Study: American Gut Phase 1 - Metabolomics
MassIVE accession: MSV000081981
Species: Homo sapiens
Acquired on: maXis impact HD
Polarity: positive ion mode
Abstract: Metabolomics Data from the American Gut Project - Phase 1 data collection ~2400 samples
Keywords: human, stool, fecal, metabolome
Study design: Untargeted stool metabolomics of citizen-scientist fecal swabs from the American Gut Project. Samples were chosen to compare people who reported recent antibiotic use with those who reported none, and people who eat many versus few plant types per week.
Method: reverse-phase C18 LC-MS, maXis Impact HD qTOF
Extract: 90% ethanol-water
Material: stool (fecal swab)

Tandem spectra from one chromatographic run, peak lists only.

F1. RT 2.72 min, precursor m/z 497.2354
major (over 50%): m/z 495.241, 497.236
minor (up to 10%): m/z 495.173

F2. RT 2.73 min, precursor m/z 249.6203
major (over 50%): m/z 207.054, 227.106
moderate (10 to 50%): m/z 89.057, 126.043, 152.060, 161.065, 163.026, 174.075, 183.075, 189.043, 196.087, 205.092, 228.113, 233.070

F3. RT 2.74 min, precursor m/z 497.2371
major (over 50%): m/z 495.242
moderate (10 to 50%): m/z 437.237, 497.236
minor (up to 10%): m/z 438.239

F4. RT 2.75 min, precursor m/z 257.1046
major (over 50%): m/z 257.105
moderate (10 to 50%): m/z 104.908, 161.064, 163.028, 203.085, 205.095, 207.063, 218.097, 222.019, 227.103, 233.068, 235.090, 236.083, 249.043

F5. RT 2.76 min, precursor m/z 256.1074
major (over 50%): m/z 256.107
moderate (10 to 50%): m/z 136.164, 159.055, 180.078, 183.077, 189.056, 205.093, 227.110, 249.046
minor (up to 10%): m/z 89.062, 125.067, 139.045, 161.068, 191.066

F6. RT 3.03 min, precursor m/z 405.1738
major (over 50%): m/z 405.176
moderate (10 to 50%): m/z 385.174
minor (up to 10%): m/z 132.994, 149.017, 227.034, 244.927, 267.953, 348.169, 373.048, 374.145, 382.983, 385.997, 395.960, 403.203

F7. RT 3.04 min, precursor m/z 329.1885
major (over 50%): m/z 89.059, 144.076, 166.091
moderate (10 to 50%): m/z 122.064, 133.087, 177.110, 188.105
minor (up to 10%): m/z 123.165, 133.917, 173.100, 188.079, 265.157, 283.176, 286.963

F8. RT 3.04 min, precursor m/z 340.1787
major (over 50%): m/z 340.179
minor (up to 10%): m/z 89.061, 111.045, 144.075, 145.084, 166.090, 207.056, 277.095, 285.111, 318.120, 338.177

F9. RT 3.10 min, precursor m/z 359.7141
major (over 50%): m/z 89.059, 133.085, 166.091
moderate (10 to 50%): m/z 144.077, 177.112, 188.105, 207.058, 210.118, 221.138, 232.132, 233.071, 251.084, 254.143, 351.200

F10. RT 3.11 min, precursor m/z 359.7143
major (over 50%): m/z 89.060, 133.086, 166.090, 177.113
moderate (10 to 50%): m/z 144.078, 163.027, 188.103, 196.089, 207.051, 210.117, 232.129, 251.078, 277.097, 351.205

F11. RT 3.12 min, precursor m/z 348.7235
major (over 50%): m/z 89.060, 133.086
moderate (10 to 50%): m/z 134.093, 144.077, 166.091, 177.114, 188.102, 199.125, 221.141, 340.211, 340.718
minor (up to 10%): m/z 80.056, 164.100, 265.174

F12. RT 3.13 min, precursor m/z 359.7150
major (over 50%): m/z 89.059, 133.085, 144.079, 166.091, 188.104
moderate (10 to 50%): m/z 134.090, 177.116, 189.105, 210.117, 251.081, 254.144, 262.127, 351.204, 351.703

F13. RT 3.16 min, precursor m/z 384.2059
major (over 50%): m/z 384.205
minor (up to 10%): m/z 89.060, 133.088, 134.090, 144.078, 166.091, 177.114, 188.108, 210.114, 232.127, 373.714, 381.700, 382.195, 382.700

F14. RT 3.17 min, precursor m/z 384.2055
major (over 50%): m/z 384.206
minor (up to 10%): m/z 89.059, 133.085, 144.077, 153.056, 166.090, 177.113, 188.101, 189.105, 217.103, 261.130, 373.213, 381.701, 382.201

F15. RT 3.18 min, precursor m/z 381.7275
major (over 50%): m/z 89.059, 133.086, 210.117
moderate (10 to 50%): m/z 107.069, 144.077, 166.091, 177.112, 188.105, 221.139, 233.071, 265.159, 277.098, 351.204, 373.213

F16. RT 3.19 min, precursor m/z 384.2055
major (over 50%): m/z 384.205
minor (up to 10%): m/z 89.059, 133.084, 147.041, 166.095, 177.111, 188.103, 210.119, 221.141, 367.209, 373.210, 373.719, 381.699, 382.198

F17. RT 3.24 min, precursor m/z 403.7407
major (over 50%): m/z 89.059, 133.087, 188.102, 232.129, 395.227
moderate (10 to 50%): m/z 144.076, 166.090, 175.097, 177.112, 210.116, 277.098, 351.204, 384.243, 395.731

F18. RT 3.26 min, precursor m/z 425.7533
major (over 50%): m/z 89.058, 133.086, 144.078, 177.113, 210.119, 417.240
moderate (10 to 50%): m/z 166.089, 188.099, 232.130, 251.083, 254.140, 276.153, 406.252, 417.741

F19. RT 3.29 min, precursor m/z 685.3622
major (over 50%): m/z 685.362
minor (up to 10%): m/z 89.062, 123.073, 156.063, 177.123, 285.688, 586.397, 592.037, 603.381, 639.351, 681.423, 682.410, 683.384, 683.684

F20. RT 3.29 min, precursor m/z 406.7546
major (over 50%): m/z 89.059, 133.086, 177.113
moderate (10 to 50%): m/z 80.054, 102.068, 124.082, 146.092, 155.101, 199.126, 221.139, 243.150
minor (up to 10%): m/z 111.073, 164.107, 178.116

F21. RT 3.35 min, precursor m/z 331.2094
major (over 50%): m/z 331.209
moderate (10 to 50%): m/z 329.194
minor (up to 10%): m/z 109.067, 115.073, 182.094, 189.054, 202.105, 226.160, 227.204, 262.897, 282.177, 290.970, 294.161, 329.234

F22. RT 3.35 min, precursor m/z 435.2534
major (over 50%): m/z 89.058, 133.086, 155.100
moderate (10 to 50%): m/z 80.053, 103.038, 131.068, 147.063, 175.097, 177.110, 186.122, 197.113, 221.138, 428.267, 428.768

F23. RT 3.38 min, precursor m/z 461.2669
major (over 50%): m/z 89.059, 133.086, 166.091
moderate (10 to 50%): m/z 144.078, 177.112, 188.103, 199.126, 210.119, 221.141, 232.131, 254.143
minor (up to 10%): m/z 80.056, 155.099, 175.096

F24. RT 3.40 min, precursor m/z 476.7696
major (over 50%): m/z 77.059, 89.060, 103.037, 177.117, 195.097, 221.138
moderate (10 to 50%): m/z 87.045, 133.089, 147.064, 199.130, 232.128, 371.221, 438.739, 450.238

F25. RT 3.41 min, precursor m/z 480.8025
major (over 50%): m/z 89.059, 133.086
moderate (10 to 50%): m/z 87.042, 102.068, 144.078, 155.098, 166.090, 177.112, 188.106, 210.118, 221.138, 232.133, 265.165, 479.248

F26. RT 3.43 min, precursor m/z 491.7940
major (over 50%): m/z 133.086, 483.278
moderate (10 to 50%): m/z 89.061, 144.077, 166.092, 177.111, 188.104, 195.095, 232.131, 243.153, 254.142, 472.288, 480.807, 483.776

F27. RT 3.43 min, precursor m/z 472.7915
major (over 50%): m/z 89.059, 133.085, 177.112
moderate (10 to 50%): m/z 80.054, 87.043, 134.092, 146.094, 155.100, 175.096, 199.124, 221.142, 243.153
minor (up to 10%): m/z 124.081, 190.875

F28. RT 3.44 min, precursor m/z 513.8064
major (over 50%): m/z 89.059, 133.085
moderate (10 to 50%): m/z 87.042, 144.075, 166.089, 177.113, 188.106, 210.120, 232.130, 254.145, 276.159, 502.813, 505.296, 505.799

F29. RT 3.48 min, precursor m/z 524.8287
major (over 50%): m/z 89.060, 133.087, 177.113
moderate (10 to 50%): m/z 87.042, 117.091, 144.078, 166.091, 188.104, 199.127, 210.116, 221.137, 232.131, 265.166, 523.274

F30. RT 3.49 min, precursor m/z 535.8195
major (over 50%): m/z 89.059, 133.087, 177.113, 254.144, 527.308, 527.812
moderate (10 to 50%): m/z 144.077, 210.118, 221.138, 232.129, 265.162, 276.154, 524.830, 525.329

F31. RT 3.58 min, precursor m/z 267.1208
major (over 50%): m/z 267.122
moderate (10 to 50%): m/z 207.105
minor (up to 10%): m/z 87.045, 95.087, 125.047, 133.070, 151.054, 185.114, 186.124, 197.031, 228.013, 243.031, 262.067, 265.139

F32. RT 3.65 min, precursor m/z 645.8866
major (over 50%): m/z 645.885
moderate (10 to 50%): m/z 89.059, 133.085, 177.113, 221.138, 254.148, 276.156, 634.894, 635.400, 637.372, 637.877, 643.404, 643.914, 644.007

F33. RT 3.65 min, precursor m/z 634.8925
major (over 50%): m/z 89.059, 133.086, 633.338
moderate (10 to 50%): m/z 103.040, 155.102, 177.112, 188.105, 210.114, 221.138, 265.162, 634.895
minor (up to 10%): m/z 144.078, 191.100, 626.883

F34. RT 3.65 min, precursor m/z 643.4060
major (over 50%): m/z 89.059, 133.085, 144.077, 177.113, 276.154, 634.893, 635.400, 637.368, 643.409
moderate (10 to 50%): m/z 188.109, 221.137, 637.886, 638.381, 641.323

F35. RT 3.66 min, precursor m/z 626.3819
major (over 50%): m/z 623.031
moderate (10 to 50%): m/z 89.060, 133.085, 177.112, 221.139, 624.036
minor (up to 10%): m/z 199.128, 243.153, 245.936, 265.164, 393.974, 541.006, 622.028, 623.875

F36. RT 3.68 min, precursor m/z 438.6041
major (over 50%): m/z 133.087
moderate (10 to 50%): m/z 89.060, 102.068, 155.101, 166.089, 177.113, 210.114, 221.138, 265.165
minor (up to 10%): m/z 87.041, 124.082, 144.079, 146.093, 188.101

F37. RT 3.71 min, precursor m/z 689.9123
major (over 50%): m/z 687.440, 689.911
moderate (10 to 50%): m/z 89.060, 133.088, 144.077, 177.111, 678.923, 679.417, 681.397, 681.900, 687.931
minor (up to 10%): m/z 87.047, 254.140, 635.395

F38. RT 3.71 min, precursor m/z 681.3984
major (over 50%): m/z 89.060, 133.084
moderate (10 to 50%): m/z 102.064, 139.075, 166.092, 177.113, 188.105, 210.118, 221.140, 254.141, 265.163, 670.414, 679.423, 681.393

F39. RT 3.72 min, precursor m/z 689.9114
major (over 50%): m/z 89.059, 681.399, 689.912
moderate (10 to 50%): m/z 133.087, 144.077, 166.095, 177.113, 221.136, 678.932, 679.430, 681.897, 682.405, 687.432, 687.939

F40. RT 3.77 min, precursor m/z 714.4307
major (over 50%): m/z 133.085, 177.113
moderate (10 to 50%): m/z 89.059, 102.069, 155.098, 210.114, 221.137, 223.155, 243.153, 265.164, 642.206, 711.919, 712.428, 712.928

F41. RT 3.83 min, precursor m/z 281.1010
major (over 50%): m/z 281.098
moderate (10 to 50%): m/z 221.077, 221.111
minor (up to 10%): m/z 109.104, 165.002, 221.015, 232.964, 246.230, 251.089, 258.040

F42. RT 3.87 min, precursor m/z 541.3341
major (over 50%): m/z 89.059, 133.085, 177.115
moderate (10 to 50%): m/z 146.095, 155.099, 166.089, 168.106, 188.103, 199.137, 215.130, 233.800, 243.151, 481.272, 523.309

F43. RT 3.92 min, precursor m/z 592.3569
major (over 50%): m/z 89.058, 133.086, 177.110
moderate (10 to 50%): m/z 80.055, 87.045, 124.078, 134.087, 155.101, 164.104, 188.104, 210.117, 232.129, 254.147, 276.154

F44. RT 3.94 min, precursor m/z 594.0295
major (over 50%): m/z 89.060, 133.085, 177.110, 199.127, 221.142
moderate (10 to 50%): m/z 80.054, 102.067, 131.073, 146.094, 155.099, 178.114, 243.152, 265.167, 277.099

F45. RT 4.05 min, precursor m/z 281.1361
major (over 50%): m/z 281.135
moderate (10 to 50%): m/z 81.072, 166.980, 221.128, 221.944, 241.073, 245.219
minor (up to 10%): m/z 101.059, 151.114, 203.001, 215.024, 222.128, 227.196, 251.081

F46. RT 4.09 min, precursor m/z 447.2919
major (over 50%): m/z 447.296
moderate (10 to 50%): m/z 445.233
minor (up to 10%): m/z 83.084, 133.067, 135.115, 187.159, 193.050, 237.076, 303.155, 305.953, 325.049, 339.201, 351.701, 389.030

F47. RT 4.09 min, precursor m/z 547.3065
major (over 50%): m/z 547.307
moderate (10 to 50%): m/z 89.058, 117.091, 124.080, 133.087, 166.092, 177.115, 199.131
minor (up to 10%): m/z 80.056, 87.046, 155.096, 201.101, 514.546, 545.261

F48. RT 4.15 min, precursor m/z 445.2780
major (over 50%): m/z 445.278
moderate (10 to 50%): m/z 89.062, 94.981, 145.102, 378.703, 427.277, 443.286
minor (up to 10%): m/z 173.078, 205.014, 237.085, 261.146, 319.095, 381.103, 442.235

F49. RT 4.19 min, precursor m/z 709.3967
major (over 50%): m/z 709.397
moderate (10 to 50%): m/z 177.112, 178.117, 429.096, 544.768, 682.759
minor (up to 10%): m/z 99.081, 159.116, 231.049, 233.193, 302.174, 424.081, 511.248, 602.141

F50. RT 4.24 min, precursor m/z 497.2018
major (over 50%): m/z 497.201
moderate (10 to 50%): m/z 91.053, 115.075, 317.134, 437.176
minor (up to 10%): m/z 89.058, 117.068, 187.097, 197.102, 255.185, 311.215, 387.167, 436.151, 494.257

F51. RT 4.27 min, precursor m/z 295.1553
major (over 50%): m/z 95.085, 133.100, 175.115, 237.113
moderate (10 to 50%): m/z 83.045, 89.059, 143.084, 174.123, 193.091, 201.160, 216.131, 219.124, 254.867, 279.212

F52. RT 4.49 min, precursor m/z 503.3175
major (over 50%): m/z 503.322
moderate (10 to 50%): m/z 177.113
minor (up to 10%): m/z 117.071, 129.071, 156.089, 221.138, 247.080, 254.977, 317.143, 325.190, 340.253, 445.248, 459.191, 501.234

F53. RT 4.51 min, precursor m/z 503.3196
major (over 50%): m/z 503.318
moderate (10 to 50%): m/z 303.135, 501.252
minor (up to 10%): m/z 89.060, 151.031, 157.098, 211.169, 261.137, 321.183, 327.091, 382.187, 434.155, 439.208, 455.041

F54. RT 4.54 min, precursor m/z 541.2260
major (over 50%): m/z 541.225
moderate (10 to 50%): m/z 133.084, 183.113, 188.101, 219.143, 270.987, 304.234, 361.155, 421.188, 481.199, 539.197
minor (up to 10%): m/z 186.116, 279.159, 479.185

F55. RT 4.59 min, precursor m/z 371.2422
major (over 50%): m/z 371.243
moderate (10 to 50%): m/z 135.121, 237.149, 297.167, 329.190, 369.187
minor (up to 10%): m/z 76.973, 123.121, 135.040, 137.136, 147.120, 339.190, 352.995, 369.294

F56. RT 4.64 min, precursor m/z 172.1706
major (over 50%): m/z 131.928, 155.976, 166.089
moderate (10 to 50%): m/z 112.956, 150.014

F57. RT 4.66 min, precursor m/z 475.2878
major (over 50%): m/z 475.291
moderate (10 to 50%): m/z 473.266
minor (up to 10%): m/z 149.137, 187.150, 201.126, 219.130, 323.181, 425.244, 429.281, 430.365, 431.279, 459.110, 462.193, 472.289

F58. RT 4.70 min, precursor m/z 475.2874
major (over 50%): m/z 475.288
moderate (10 to 50%): m/z 429.285
minor (up to 10%): m/z 121.095, 145.105, 162.966, 216.131, 231.101, 251.182, 400.214, 404.248, 414.271, 441.292, 452.965, 473.270

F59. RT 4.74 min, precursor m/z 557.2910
major (over 50%): m/z 557.292
moderate (10 to 50%): m/z 541.399, 555.244
minor (up to 10%): m/z 117.091, 124.081, 135.122, 143.105, 175.133, 251.123, 259.071, 435.140, 457.281, 537.753, 555.320

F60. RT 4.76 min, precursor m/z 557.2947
major (over 50%): m/z 557.294
minor (up to 10%): m/z 140.075, 151.112, 163.153, 181.966, 257.139, 274.181, 459.233, 462.236, 497.253, 533.103, 539.385, 547.325, 555.250
